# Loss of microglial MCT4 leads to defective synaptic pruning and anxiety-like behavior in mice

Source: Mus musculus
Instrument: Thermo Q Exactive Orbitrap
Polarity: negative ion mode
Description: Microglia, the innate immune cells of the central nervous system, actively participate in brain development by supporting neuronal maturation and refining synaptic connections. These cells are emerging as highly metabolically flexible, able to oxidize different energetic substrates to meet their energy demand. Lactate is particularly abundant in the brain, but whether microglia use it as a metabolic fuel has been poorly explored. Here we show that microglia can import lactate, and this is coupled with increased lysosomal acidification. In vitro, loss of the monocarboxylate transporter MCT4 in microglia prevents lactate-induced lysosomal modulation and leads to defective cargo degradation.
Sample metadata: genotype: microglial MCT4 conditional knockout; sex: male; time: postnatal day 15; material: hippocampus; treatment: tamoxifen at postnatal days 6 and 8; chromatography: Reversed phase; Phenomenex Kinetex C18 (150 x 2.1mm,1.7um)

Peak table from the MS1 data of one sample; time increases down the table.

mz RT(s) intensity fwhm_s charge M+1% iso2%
389.358 170 4.3e3 12 - - -
299.113 170 2.6e3 6 - - -
865.579 170 2.1e4 22 - - -
844.606 170 9.5e3 32 - - -
843.548 170 8.4e3 21 - - -
119.035 170 7.8e3 8 - - -
125.899 171 9.6e3 8 - - -
375.273 171 5.1e3 3 - - -
369.258 171 4.0e3 15 - - -
83.049 171 3.4e3 13 - - -
867.594 172 2.0e4 22 - - -
817.578 172 1.1e4 26 - - -
103.016 172 9.1e3 4 - - -
116.933 172 7.5e3 3 - - -
850.559 172 6.2e3 40 - - -
777.550 172 5.0e3 6 - - -
315.145 172 4.9e3 21 - - -
704.566 172 4.4e3 9 - - -
853.577 172 4.1e3 28 - - -
162.077 172 4.1e3 4 - - -
548.425 172 3.4e3 6 - - -
389.098 172 2.9e3 7 - - -
110.974 172 3.3e3 5 - - -
117.054 172 2.8e3 6 - - -
125.899 173 1.0e4 8 - - -
580.361 173 7.7e3 15 - - -
240.076 173 6.1e3 8 - - -
736.492 173 5.6e3 19 - - -
893.609 173 5.4e3 24 - - -
172.957 173 5.2e3 23 - - -
221.066 173 5.0e3 7 - - -
237.098 173 4.9e3 15 - - -
768.513 173 4.7e3 11 - - -
313.165 173 4.4e3 20 - - -
793.532 173 4.3e3 7 - - -
137.023 173 4.2e3 5 - - -
389.365 173 3.6e3 6 - - -
362.284 173 3.4e3 4 - - -
878.496 173 3.3e3 6 - - -
113.059 173 3.0e3 4 - - -
389.268 173 8.3e3 20 - - -
641.569 173 7.7e3 7 - - -
116.933 173 7.5e3 3 - - -
778.575 173 5.1e3 12 - - -
161.913 173 5.0e3 15 - - -
569.328 173 3.9e3 5 - - -
298.156 173 3.8e3 20 - - -
267.143 173 3.7e3 7 - - -
90.008 175 9.3e4 4 - - -
93.008 175 6.8e4 4 - - -
116.024 175 3.8e4 4 - - -
117.019 175 2.4e4 4 - - -
103.016 175 1.0e4 4 - - -
106.036 175 9.2e3 10 - - -
131.011 175 7.8e3 10 - - -
161.009 175 6.9e3 10 - - -
81.044 175 5.6e3 7 - - -
132.030 175 5.5e3 10 - - -
556.304 175 5.4e3 3 - - -
197.082 175 4.2e3 11 - - -
405.304 175 3.5e3 6 - - -
166.015 175 5.3e3 3 - - -
212.057 175 3.7e3 9 - - -
511.472 176 8.1e4 1 - - -
417.340 176 8.0e4 54 1 26 -
301.238 176 5.0e4 2 1 16 -
357.280 176 2.7e4 2 - - -
729.625 176 2.3e4 2 - - -
291.210 176 2.2e4 2 - - -
561.436 176 8.7e3 4 - - -
337.236 176 8.5e3 2 - - -
168.030 176 7.8e3 10 - - -
160.025 176 5.7e3 10 - - -
181.051 176 5.0e3 7 - - -
187.073 176 4.9e3 14 - - -
145.998 176 4.4e3 7 - - -
100.998 177 6.9e4 2 - - -
108.019 177 6.8e4 4 - - -
99.018 177 6.5e4 4 - - -
118.003 177 3.0e4 4 - - -
315.254 177 1.8e4 2 - - -
119.035 177 1.6e4 4 - - -
96.019 177 6.3e3 3 - - -
176.057 177 4.6e3 10 - - -
189.041 177 4.6e3 11 - - -
197.057 177 4.4e3 7 - - -
227.041 177 3.2e3 2 - - -
392.283 178 2.8e4 58 - - -
524.278 178 1.2e4 10 - - -
116.933 178 1.0e4 3 - - -
207.011 178 5.1e3 2 - - -
199.097 178 4.8e3 47 - - -
204.088 178 4.3e3 7 - - -
528.272 178 1.1e4 8 - - -
521.333 178 5.9e3 2 - - -
393.296 178 5.2e3 9 - - -
125.023 178 3.8e3 4 - - -
317.225 179 4.7e4 2 1 21 36
563.504 179 4.5e4 2 - - -
327.254 179 4.0e4 2 1 20 -
443.356 179 3.5e4 2 1 33 -
755.641 179 1.9e4 2 1 64 -
70.312 179 1.8e4 2 - - -
67.950 179 1.7e4 2 - - -
341.270 179 9.9e3 2 - - -
363.251 179 9.8e3 2 - - -
178.061 179 5.3e3 12 - - -
716.523 179 5.3e3 18 - - -
790.535 180 2.7e4 12 - - -
306.199 180 6.4e3 9 - - -
548.424 180 4.5e3 7 - - -
183.030 180 5.9e3 8 - - -
144.030 180 5.4e3 10 - - -
462.351 180 5.4e3 32 - - -
850.558 180 4.0e3 5 - - -
119.035 181 1.6e4 8 - - -
125.899 181 1.3e4 8 - - -
116.932 181 1.1e4 10 - - -
389.268 181 1.0e4 5 - - -
136.990 181 9.1e3 10 - - -
612.385 181 8.7e3 34 - - -
375.268 181 8.1e3 15 - - -
185.046 181 7.9e3 12 - - -
239.059 181 7.1e3 7 - - -
81.044 181 7.0e3 5 - - -
843.591 181 6.4e3 10 - - -
539.325 181 6.1e3 10 - - -
144.043 181 5.9e3 14 - - -
243.123 181 5.8e3 22 - - -
227.092 181 5.6e3 17 - - -
289.129 181 5.4e3 8 - - -
161.913 181 5.3e3 12 - - -
443.259 181 5.3e3 4 - - -
149.009 181 5.2e3 8 - - -
451.292 181 4.8e3 8 - - -
103.002 181 4.8e3 19 - - -
221.081 181 4.8e3 6 - - -
375.273 181 4.7e3 3 - - -
113.034 181 4.6e3 4 - - -
466.309 181 4.4e3 5 - - -
371.137 181 4.4e3 12 - - -
330.291 181 4.3e3 13 - - -
259.118 181 4.1e3 4 - - -
84.019 181 4.1e3 9 - - -
121.022 181 4.0e3 11 - - -
299.150 181 3.2e3 6 - - -
841.535 182 5.8e3 9 - - -
637.559 182 7.5e3 2 - - -
135.055 183 4.3e3 7 - - -
123.038 183 3.4e3 5 - - -
315.145 183 5.3e3 13 - - -
375.318 183 4.9e3 9 - - -
243.087 183 4.6e3 11 - - -
112.984 184 1.2e4 26 - - -
390.285 184 1.1e4 17 - - -
611.328 184 6.1e3 16 - - -
221.103 184 5.3e3 12 - - -
287.113 184 5.1e3 7 - - -
112.014 184 4.8e3 4 - - -
82.016 184 4.5e3 3 - - -
327.180 184 3.6e3 4 - - -
294.182 185 5.1e3 6 - - -
93.027 185 4.6e3 5 - - -
791.539 185 1.4e4 17 - - -
389.350 185 9.6e3 16 - - -
369.268 185 7.8e3 4 - - -
704.567 185 6.1e3 7 - - -
331.139 185 6.0e3 11 - - -
792.558 185 5.5e3 11 - - -
893.609 185 5.3e3 7 - - -
276.054 185 4.7e3 6 - - -
321.210 185 4.3e3 7 - - -
257.139 185 3.8e3 6 - - -
352.205 185 3.6e3 4 - - -
269.248 186 9.6e4 3 1 23 -
110.974 186 7.3e3 38 - - -
156.000 186 6.8e3 18 - - -
172.957 186 5.9e3 16 - - -
83.049 186 5.5e3 15 - - -
156.997 186 5.0e3 6 - - -
779.573 186 5.0e3 24 - - -
155.070 186 4.6e3 7 - - -
389.330 186 3.1e4 41 - - -
536.380 186 2.4e4 36 - - -
389.343 186 1.8e4 12 - - -
306.200 186 9.3e3 23 - - -
389.357 186 6.5e3 10 - - -
778.575 186 6.2e3 9 - - -
703.551 186 6.1e3 12 - - -
513.357 186 6.1e3 7 - - -
213.052 186 5.9e3 5 - - -
716.522 186 5.4e3 4 - - -
701.539 186 5.1e3 10 - - -
595.373 186 5.0e3 9 - - -
235.973 186 4.5e3 9 - - -
283.118 186 4.2e3 5 - - -
121.028 187 5.2e4 12 - - -
116.933 187 1.4e4 8 - - -
298.156 187 6.1e3 17 - - -
276.029 187 5.3e3 11 - - -
561.437 187 5.2e3 5 - - -
580.360 187 4.3e3 11 - - -
219.175 187 5.5e3 14 - - -
793.535 187 3.7e3 7 - - -
99.007 188 7.4e3 13 - - -
500.278 188 6.3e3 7 - - -
103.016 189 2.4e4 4 - - -
114.008 189 8.5e3 4 - - -
100.014 189 6.1e3 8 - - -
190.036 189 5.3e3 4 - - -
93.044 189 4.4e3 6 - - -
129.044 189 4.4e3 6 - - -
417.322 190 8.0e4 3 1 26 -
403.306 190 8.8e3 3 - - -
393.277 190 3.8e4 3 - - -
333.280 190 2.4e4 3 - - -
395.274 190 1.1e4 2 - - -
112.002 190 3.2e3 5 - - -
587.339 191 2.9e4 44 - - -
369.268 191 6.8e3 3 - - -
276.029 191 6.0e3 2 - - -
259.118 191 5.6e3 9 - - -
704.565 191 5.3e3 3 - - -
642.572 191 4.7e3 4 - - -
768.513 191 4.1e3 9 - - -
819.592 191 3.7e3 4 - - -
139.014 191 4.0e3 5 - - -
119.047 192 6.1e3 8 - - -
843.591 192 5.1e3 5 - - -
841.533 192 4.5e3 5 - - -
267.143 192 4.1e3 7 - - -
378.293 192 3.7e3 4 - - -
116.924 192 7.7e3 10 - - -
295.264 193 1.1e4 3 - - -
160.070 193 3.9e3 5 - - -
359.295 193 3.0e4 2 - - -
127.075 193 4.7e3 9 - - -
226.084 194 8.3e3 37 - - -
140.045 194 7.1e3 25 - - -
128.024 194 6.2e3 11 - - -
121.022 194 6.1e3 5 - - -
213.149 194 5.8e3 26 - - -
139.025 194 5.3e3 6 - - -
127.013 194 4.9e3 2 - - -
219.175 194 4.4e3 6 - - -
167.020 194 4.9e3 6 - - -
868.600 195 4.3e3 4 - - -
178.061 196 1.2e4 35 - - -
166.015 196 6.7e3 4 - - -
173.057 196 4.9e3 3 - - -
212.978 196 1.4e4 38 - - -
132.038 196 1.4e4 36 - - -
815.542 196 8.8e3 26 - - -
369.257 196 8.1e3 35 - - -
152.045 196 6.5e3 14 - - -
203.056 196 5.2e3 5 - - -
181.051 197 6.6e3 14 - - -
132.006 197 5.5e3 5 - - -
331.140 197 5.6e3 3 - - -
183.041 198 5.3e3 7 - - -
171.066 199 6.5e4 32 - - -
368.265 199 6.4e4 43 1 11 -
121.028 199 6.2e4 14 - - -
213.089 199 3.7e4 17 - - -
293.179 199 3.6e4 35 - - -
161.082 199 2.9e4 35 - - -
150.066 199 2.7e4 32 - - -
146.071 199 2.7e4 17 - - -
814.539 199 2.0e4 17 - - -
199.073 199 1.6e4 17 - - -
237.089 199 1.4e4 17 - - -
588.341 199 1.4e4 16 - - -
119.060 199 1.3e4 13 - - -
227.104 199 1.3e4 17 - - -
201.088 199 1.2e4 30 - - -
340.203 199 1.1e4 21 - - -
390.285 199 1.1e4 4 - - -
742.539 199 1.0e4 10 - - -
362.286 199 9.0e3 29 - - -
485.271 199 8.6e3 36 - - -
844.547 199 8.0e3 23 - - -
176.093 199 7.5e3 2 - - -
221.103 199 7.4e3 21 - - -
204.088 199 7.4e3 37 - - -
403.288 199 7.3e3 27 - - -
145.998 199 7.3e3 10 - - -
273.098 199 7.3e3 6 - - -
701.538 199 7.3e3 10 - - -
228.088 199 7.1e3 14 - - -
427.321 199 7.1e3 5 - - -
266.116 199 6.8e3 28 - - -
169.086 199 6.7e3 22 - - -
585.528 199 6.7e3 7 - - -
191.056 199 6.6e3 7 - - -
844.605 199 6.2e3 17 - - -
321.210 199 6.2e3 7 - - -
827.563 199 6.1e3 6 - - -
187.097 199 5.9e3 16 - - -
155.070 199 5.9e3 3 - - -
136.990 199 5.8e3 22 - - -
257.139 199 5.4e3 7 - - -
611.329 199 4.9e3 4 - - -
147.066 199 7.6e4 17 - - -
186.078 199 5.8e4 32 - - -
82.028 199 3.3e4 36 - - -
138.066 199 2.6e4 36 - - -
225.089 199 2.3e4 32 - - -
205.072 199 1.8e4 17 - - -
148.061 199 1.8e4 16 - - -
183.067 199 1.8e4 9 - - -
134.071 199 1.6e4 22 - - -
177.077 199 1.6e4 20 - - -
94.040 199 1.6e4 11 - - -
211.073 199 1.4e4 17 - - -
210.078 199 1.4e4 19 - - -
252.100 199 1.4e4 14 - - -
188.093 199 1.3e4 22 - - -
190.072 199 1.3e4 14 - - -
137.045 199 1.1e4 9 - - -
187.073 199 1.0e4 13 - - -
216.088 199 9.7e3 8 - - -
238.084 199 7.7e3 12 - - -
126.029 199 7.6e3 34 - - -
264.100 199 7.3e3 5 - - -
185.057 199 5.9e3 10 - - -
191.093 199 5.7e3 7 - - -
309.174 199 5.5e3 4 - - -
224.093 199 5.2e3 5 - - -
704.567 199 5.1e3 6 - - -
579.357 199 4.9e3 8 - - -
93.027 200 9.1e3 35 - - -
114.008 200 7.8e3 12 - - -
93.044 200 7.4e3 9 - - -
251.105 200 5.7e3 9 - - -
589.335 200 1.3e4 35 - - -
227.092 201 6.6e3 28 - - -
91.012 202 8.3e3 16 - - -
688.580 202 5.1e3 5 - - -
893.609 202 3.9e3 5 - - -
141.019 203 6.2e4 5 - - -
80.000 203 5.3e4 5 - - -
159.030 203 5.2e4 9 - - -
155.035 203 4.0e4 17 - - -
102.008 203 3.4e4 4 - - -
107.011 203 3.1e4 4 - - -
163.025 203 2.7e4 4 - - -
103.016 203 2.2e4 5 - - -
171.030 203 2.1e4 5 - - -
150.030 203 2.1e4 8 - - -
182.046 203 2.1e4 12 - - -
186.041 203 2.0e4 29 - - -
157.014 203 1.9e4 10 - - -
158.035 203 1.8e4 9 - - -
128.011 203 1.6e4 11 - - -
148.014 203 1.6e4 29 - - -
160.014 203 1.4e4 10 - - -
198.041 203 1.4e4 9 - - -
79.016 203 1.2e4 17 - - -
183.030 203 1.2e4 15 - - -
200.057 203 1.2e4 15 - - -
161.009 203 1.1e4 35 - - -
149.009 203 1.1e4 17 - - -
82.016 203 9.7e3 7 - - -
162.041 203 9.7e3 38 - - -
104.011 203 9.2e3 11 - - -
99.990 203 9.0e3 19 - - -
128.024 203 9.0e3 7 - - -
96.019 203 8.9e3 17 - - -
148.025 203 7.8e3 4 - - -
129.032 203 7.6e3 12 - - -
212.057 203 7.5e3 12 - - -
140.009 203 6.8e3 13 - - -
124.998 203 5.8e3 12 - - -
209.057 203 5.8e3 3 - - -
389.268 203 5.3e3 12 - - -
112.014 204 7.0e3 6 - - -
451.324 204 1.0e4 21 - - -
537.382 204 8.4e3 36 - - -
704.567 204 8.3e3 8 - - -
297.153 205 3.7e4 36 1 19 -
135.970 205 3.2e4 38 - - -
106.043 205 1.8e4 7 - - -
266.151 205 1.5e4 35 - - -
213.015 205 1.1e4 29 - - -
294.182 205 6.8e3 16 - - -
287.114 205 5.6e3 4 - - -
213.149 205 5.6e3 5 - - -
83.049 205 5.6e3 5 - - -
426.187 205 4.5e3 5 - - -
215.104 205 4.5e3 4 - - -
156.000 206 6.7e3 16 - - -
133.990 206 9.4e3 22 - - -
325.184 207 8.6e4 37 1 24 -
121.028 207 7.2e4 6 - - -
339.199 207 5.3e4 36 - - -
168.988 207 2.9e4 38 - - -
105.959 207 1.7e4 38 - - -
838.537 207 1.4e4 13 1 63 -
680.549 207 1.2e4 27 - - -
393.296 207 1.1e4 18 - - -
